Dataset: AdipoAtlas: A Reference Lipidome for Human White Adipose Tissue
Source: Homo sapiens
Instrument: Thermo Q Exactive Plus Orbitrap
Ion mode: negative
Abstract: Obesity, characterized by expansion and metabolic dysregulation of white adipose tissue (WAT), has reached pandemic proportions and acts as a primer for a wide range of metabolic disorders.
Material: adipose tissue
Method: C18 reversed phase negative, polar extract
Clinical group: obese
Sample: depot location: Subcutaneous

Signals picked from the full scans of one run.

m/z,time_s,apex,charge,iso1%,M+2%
167.837,591,5.9e4,-,-,-
611.279,591,1.0e5,-,-,-
139.040,591,4.5e4,-,-,-
421.245,592,2.7e5,-,-,-
519.144,595,1.1e5,-,-,-
521.141,595,9.2e4,1,22,-
422.249,595,5.8e4,-,-,-
725.128,597,4.9e4,-,-,-
499.364,597,4.3e4,1,41,-
651.124,597,3.8e4,-,-,-
384.161,598,1.2e5,-,-,-
417.207,598,5.6e4,-,-,-
256.874,600,3.9e4,-,-,-
467.338,601,1.1e5,1,28,-
385.191,601,9.8e4,-,-,-
323.220,601,6.3e4,-,-,-
573.176,601,4.2e4,-,-,-
134.865,601,1.2e6,-,-,-
453.178,601,1.0e5,-,-,-
594.396,601,6.6e4,1,46,-
355.158,601,5.9e4,-,-,-
294.953,602,1.2e5,-,-,-
589.153,602,1.2e5,1,28,-
521.166,602,1.1e5,1,21,-
389.213,602,9.8e4,1,24,33
374.132,602,5.4e4,-,-,-
369.213,602,4.6e4,-,-,-
437.201,602,6.8e4,1,32,-
505.188,602,3.8e4,1,27,-
437.240,603,1.9e5,1,22,-
657.141,603,7.3e4,1,28,-
100.905,603,1.9e5,-,-,-
255.233,604,4.5e5,1,17,-
488.413,605,9.0e4,-,-,-
313.078,605,6.8e4,-,-,-
113.926,605,4.0e4,-,-,-
100.933,606,8.4e5,-,-,-
488.376,606,1.8e5,-,-,-
488.369,606,6.0e4,-,-,-
532.421,606,5.8e4,1,30,-
301.238,606,4.1e4,-,-,-
100.905,607,2.0e5,-,-,-
176.960,607,6.1e4,-,-,-
226.918,607,5.3e4,-,-,-
159.066,607,5.3e4,-,-,-
602.373,607,8.5e5,1,41,7
525.313,607,6.2e4,1,40,-
600.378,607,4.0e4,-,-,-
116.928,608,4.6e5,-,-,-
488.364,608,4.8e4,-,-,-
630.327,608,3.7e4,1,48,-
491.404,609,2.3e5,-,-,-
621.186,609,5.7e4,1,34,-
102.932,609,4.4e4,-,-,-
560.326,609,8.5e4,1,32,-
131.035,609,6.1e4,-,-,-
204.124,609,5.4e4,-,-,-
527.406,609,3.8e4,-,-,-
556.383,610,5.4e5,1,33,6
479.194,610,2.5e5,-,-,-
102.957,610,2.4e5,-,-,-
159.975,610,2.3e5,-,-,-
108.935,610,1.9e5,-,-,-
122.101,610,1.1e5,-,-,-
558.359,610,8.8e4,1,34,-
540.357,610,8.1e4,1,32,-
429.179,610,7.0e4,-,-,-
160.974,610,6.7e4,-,-,-
909.745,610,5.6e4,-,-,-
488.042,610,4.5e4,-,-,-
128.959,610,4.0e4,-,-,-
100.933,611,9.8e5,-,-,-
116.928,611,5.8e5,-,-,-
468.386,611,4.8e5,1,33,6
411.206,611,3.3e5,-,-,-
547.181,611,2.3e5,-,-,-
893.773,611,1.9e5,1,57,19
467.390,611,1.4e5,1,14,-
463.216,611,1.3e5,1,31,16
536.374,611,9.7e4,1,31,31
159.939,611,7.2e4,-,-,-
531.204,611,6.8e4,1,38,-
938.698,611,6.4e4,-,-,-
616.172,611,6.2e4,-,-,-
485.395,611,5.8e4,-,-,-
783.431,611,5.7e4,-,-,-
468.182,611,5.5e4,1,30,-
582.404,611,5.0e4,-,-,-
299.259,611,4.9e4,-,-,-
503.367,611,4.9e4,-,-,-
851.419,611,4.5e4,1,70,-
541.307,611,4.4e4,-,-,-
512.393,611,4.0e4,-,-,-
391.174,611,4.0e4,-,-,-
161.935,611,4.0e4,-,-,-
715.444,611,4.0e4,-,-,-
395.229,611,1.4e5,1,27,25
724.646,612,1.4e5,1,51,14
504.363,612,1.3e5,1,49,39
187.942,612,8.7e4,-,-,-
117.019,612,7.3e4,-,-,-
488.420,612,6.8e4,3,58,-
485.211,612,6.8e4,1,30,-
892.777,612,4.9e4,-,-,-
478.388,612,4.6e4,-,-,-
418.227,612,3.8e4,1,35,-
400.147,612,7.5e4,1,22,40
531.382,612,6.1e4,-,-,-
173.082,613,5.5e4,-,-,-
587.312,613,5.0e4,-,-,-
160.935,613,2.9e5,-,-,-
101.934,613,1.6e5,-,-,-
548.185,613,6.0e4,-,-,-
327.254,614,1.4e5,1,22,-
164.947,614,1.0e5,-,-,-
412.210,614,8.1e4,-,-,-
480.198,614,7.1e4,-,-,-
417.223,614,1.5e5,-,-,-
349.236,614,1.4e5,1,32,-
389.176,614,6.7e4,-,-,-
379.147,614,4.7e4,-,-,-
116.921,615,1.4e5,-,-,-
100.933,615,9.1e5,-,-,-
294.953,615,1.3e5,-,-,-
646.427,615,1.2e5,1,43,-
415.228,615,7.9e4,-,-,-
683.156,615,7.9e4,-,-,-
599.191,615,6.0e4,1,36,-
443.223,615,5.6e4,1,30,-
444.369,616,5.3e5,1,28,-
615.169,616,1.7e5,-,-,-
156.981,616,1.1e5,-,-,-
248.900,616,1.1e5,-,-,-
434.341,616,1.0e5,1,26,26
381.174,616,9.0e4,-,-,-
553.198,616,7.6e4,-,-,-
689.173,616,5.8e4,-,-,-
117.919,616,4.0e4,-,-,-
172.958,618,8.1e4,-,-,-
440.374,619,7.6e4,1,30,-
751.143,620,4.9e4,1,28,-
410.177,620,8.9e4,-,-,-
497.308,622,1.2e5,1,35,-
310.931,628,8.0e5,-,-,-
310.931,633,7.8e5,-,-,-
134.865,635,1.1e6,-,-,-
302.899,640,6.9e4,-,-,-
154.919,641,5.4e4,-,-,-
505.334,641,5.3e4,-,-,-
407.317,644,4.6e4,-,-,-
466.308,647,1.5e5,-,-,-
533.292,648,7.4e4,1,27,-
136.872,648,4.9e4,-,-,-
465.304,648,4.7e5,-,-,-
425.306,648,1.4e5,1,35,-
473.270,648,3.9e4,-,-,-
393.278,649,5.4e4,-,-,-
947.589,649,8.7e4,1,85,-
439.322,651,6.4e4,1,41,-
459.327,654,1.3e5,1,41,-
326.904,657,4.4e4,-,-,-
500.853,657,4.2e4,-,-,-
295.954,657,4.1e4,-,-,-
134.866,658,4.2e5,-,-,-
173.926,658,6.1e4,-,-,-
167.837,659,6.6e4,-,-,-
169.833,659,4.3e4,-,-,-
363.942,660,5.5e4,-,-,-
380.863,660,4.1e4,-,-,-
206.973,660,4.1e5,1,6,-
228.903,660,5.1e4,-,-,-
453.926,662,5.2e4,-,-,-
239.949,662,4.8e4,-,-,-
430.860,662,3.7e4,-,-,-
134.866,663,4.1e5,-,-,-
230.900,663,3.8e4,-,-,-
256.955,664,7.4e4,-,-,-
230.766,664,1.5e5,-,-,-
243.953,664,5.3e4,-,-,-
134.865,665,1.2e6,-,-,-
396.891,665,5.9e4,-,-,-
539.359,667,4.0e4,1,48,-
121.944,670,4.0e4,-,-,-
502.411,672,1.3e5,1,34,-
492.382,672,4.2e4,-,-,-
443.247,673,4.3e4,-,-,-
217.865,673,4.0e4,-,-,-
310.931,674,8.7e5,-,-,-
504.864,674,1.5e5,-,-,-
323.909,677,4.0e4,-,-,-
168.836,677,3.8e4,-,-,-
232.915,678,1.7e5,-,-,-
442.894,678,1.8e5,-,-,-
438.874,678,5.5e4,-,-,-
134.865,680,1.1e6,-,-,-
197.963,680,7.5e4,-,-,-
298.887,680,5.3e4,-,-,-
232.764,680,1.9e5,-,-,-
354.909,680,4.1e4,-,-,-
574.848,680,4.0e4,-,-,-
304.914,681,2.5e5,-,-,-
989.600,681,6.1e4,-,-,-
216.937,682,7.5e4,-,-,-
296.951,682,5.1e4,-,-,-
498.847,684,4.6e4,-,-,-
288.936,684,1.3e5,-,-,-
479.320,684,1.0e5,-,-,-
990.603,684,4.7e4,-,-,-
444.891,685,5.8e4,-,-,-
394.892,687,9.3e4,-,-,-
376.903,687,9.0e4,-,-,-
566.834,687,4.8e4,-,-,-
333.898,687,4.1e4,-,-,-
436.877,687,1.6e5,-,-,-
146.966,687,1.4e5,-,-,-
598.855,687,7.2e4,-,-,-
259.934,687,6.2e4,-,-,-
265.951,687,6.1e4,-,-,-
509.330,687,5.0e4,-,-,-
294.953,688,3.1e5,-,-,-
170.833,688,5.6e4,-,-,-
352.912,688,8.0e4,-,-,-
328.904,688,4.9e4,-,-,-
215.868,689,5.5e4,-,-,-
370.887,690,7.6e4,-,-,-
300.902,691,1.7e5,-,-,-
510.881,691,1.4e5,-,-,-
364.938,691,6.2e4,-,-,-
646.856,691,5.1e4,-,-,-
236.759,691,5.0e4,-,-,-
463.896,691,4.3e4,-,-,-
234.761,692,1.3e5,-,-,-
572.852,692,1.0e5,-,-,-
284.925,694,5.2e4,-,-,-
327.921,694,4.8e4,-,-,-
432.865,694,3.9e4,-,-,-
640.839,695,6.7e4,-,-,-
234.912,695,5.8e4,-,-,-
368.889,695,2.3e5,-,-,-
372.901,695,1.6e5,-,-,-
378.918,696,1.0e6,-,-,-
296.890,696,7.7e4,-,-,-
225.897,697,4.9e4,-,-,-
513.253,698,1.4e5,1,36,18
356.924,698,6.6e4,-,-,-
362.941,700,3.9e5,-,-,-
462.880,700,8.0e4,-,-,-
148.950,701,6.7e4,-,-,-
374.906,702,2.1e5,-,-,-
506.861,702,5.4e4,-,-,-
404.882,702,3.9e4,-,-,-
402.885,704,6.9e4,-,-,-
358.861,704,3.9e4,-,-,-
134.865,705,1.2e6,-,-,-
472.378,706,5.0e4,-,-,-
530.867,708,9.8e4,-,-,-
587.381,708,6.4e4,-,-,-
401.925,708,5.9e4,-,-,-
555.264,708,4.8e4,-,-,-
712.839,708,9.6e4,-,-,-
780.826,708,5.2e4,-,-,-
521.913,708,4.0e4,-,-,-
576.864,709,1.9e5,-,-,-
472.417,709,9.5e4,-,-,-
333.938,709,9.4e4,-,-,-
379.922,709,8.1e4,-,-,-
566.903,709,7.8e4,-,-,-
243.947,709,7.4e4,-,-,-
447.909,709,6.3e4,1,38,-
466.376,709,4.5e4,-,-,-
592.838,709,3.9e4,-,-,-
531.883,709,3.9e4,-,-,-
108.935,709,2.2e5,-,-,-
427.398,709,1.0e5,-,-,-
542.364,709,9.6e4,-,-,-
452.862,709,9.1e4,-,-,-
520.849,709,8.0e4,-,-,-
571.318,709,7.5e4,1,30,-
786.843,709,6.3e4,-,-,-
634.890,709,5.3e4,-,-,-
672.859,709,3.9e4,-,-,-
502.859,709,3.8e4,-,-,-
469.401,709,3.7e4,-,-,-
644.851,710,1.2e5,-,-,-
458.879,710,8.8e4,-,-,-
264.934,710,5.2e4,-,-,-
158.975,711,1.2e6,-,-,-
489.391,711,8.7e5,1,30,-
913.583,711,3.7e5,1,57,-
498.397,711,3.0e5,1,26,-
540.388,711,1.7e5,1,27,-
586.378,711,1.6e5,-,-,-
384.875,711,1.0e5,-,-,-
724.872,711,7.1e4,-,-,-
594.854,711,4.9e4,-,-,-
118.102,711,4.3e4,-,-,-
426.395,712,3.6e5,-,-,-
191.946,712,1.3e5,-,-,-
588.837,712,6.2e4,-,-,-
469.913,712,6.1e4,-,-,-
628.873,712,4.8e4,-,-,-
144.893,712,4.2e4,-,-,-
516.427,712,4.1e4,-,-,-
666.842,712,5.7e4,-,-,-
854.830,712,4.2e4,-,-,-
356.888,712,4.1e4,-,-,-
472.419,713,1.2e5,1,26,-
472.383,713,1.2e5,1,28,-
472.386,713,9.3e4,1,35,-
497.401,713,7.6e4,-,-,-
491.397,713,4.0e4,-,-,-
561.289,714,7.3e4,1,35,32
708.826,714,4.5e4,-,-,-
508.876,715,2.3e5,-,-,-
650.868,715,1.9e5,-,-,-
430.928,715,1.2e5,-,-,-
718.856,715,1.1e5,-,-,-
424.912,715,9.5e4,-,-,-
536.884,715,8.9e4,-,-,-
526.866,715,6.7e4,-,-,-
792.860,715,4.0e4,-,-,-
514.893,716,5.0e5,-,-,-
582.881,716,3.6e5,1,10,-
440.889,716,2.4e5,-,-,-
656.885,716,1.1e5,-,-,-
492.899,716,8.7e4,-,-,-
498.916,718,7.7e4,-,-,-
604.872,718,5.8e4,-,-,-
310.931,718,9.0e5,-,-,-
446.906,718,6.3e5,-,-,-
520.910,718,3.5e5,-,-,-
588.898,718,2.2e5,-,-,-
578.869,718,9.9e4,-,-,-
364.878,718,4.6e4,-,-,-
537.900,718,3.9e4,-,-,-
493.336,719,1.5e5,1,29,-
395.908,719,6.7e4,-,-,-
512.878,719,4.7e4,-,-,-
656.825,719,4.2e4,-,-,-
560.886,719,6.3e4,-,-,-
216.937,719,6.0e4,-,-,-
515.897,719,5.7e4,-,-,-
915.599,724,4.9e5,1,64,22
961.605,724,3.1e5,1,63,19
951.576,724,1.5e5,1,60,30
978.595,724,4.7e4,1,64,-
762.540,726,5.8e4,-,-,-
158.975,730,1.1e6,-,-,-
505.332,731,1.4e5,1,36,-
117.919,732,4.3e4,-,-,-
516.427,733,2.8e5,1,29,5
116.921,733,1.4e5,1,9,-
587.236,733,7.5e4,1,31,-
115.921,733,1.1e6,-,-,-
156.981,733,8.7e4,-,-,-
187.942,733,6.5e4,-,-,-
398.248,733,4.9e4,-,-,-
417.244,733,4.0e4,-,-,-
136.863,734,7.9e5,-,-,-
284.267,734,4.5e5,-,-,-
283.264,734,2.7e5,-,-,-
309.280,734,1.1e5,1,26,-
550.200,734,8.6e4,1,28,-
159.939,734,7.3e4,-,-,-
160.974,734,5.3e4,-,-,-
384.193,734,4.8e4,-,-,-
556.217,734,4.1e4,-,-,-
160.935,734,2.8e5,-,-,-
446.242,734,4.4e4,-,-,-
533.417,734,4.3e4,1,45,-
506.398,735,1.1e5,-,-,-
618.188,735,1.0e5,-,-,-
466.235,735,7.2e4,1,31,-
617.184,735,6.3e4,-,-,-
652.465,735,5.3e4,1,40,-
265.148,735,4.6e4,-,-,-
754.162,735,4.1e4,-,-,-
186.929,736,2.5e5,-,-,-
352.255,736,7.6e4,-,-,-
549.197,736,5.8e4,-,-,-
651.461,736,4.9e4,-,-,-
465.232,736,4.4e4,-,-,-
351.252,736,4.2e4,-,-,-
624.205,736,3.9e4,-,-,-
508.395,736,3.9e4,-,-,-
482.213,736,9.4e4,1,27,-
414.225,736,9.3e4,-,-,-
481.209,736,6.1e4,-,-,-
413.222,736,5.8e4,-,-,-
116.928,737,3.2e5,-,-,-
285.271,737,7.4e4,-,-,-
488.230,737,3.8e4,-,-,-
113.926,737,4.4e4,-,-,-
101.934,738,9.5e4,-,-,-
418.247,738,6.0e4,-,-,-
686.175,738,6.0e4,-,-,-
602.210,738,4.4e4,-,-,-
204.124,739,4.8e4,-,-,-
413.196,741,5.9e4,-,-,-
545.226,743,2.4e5,1,32,18
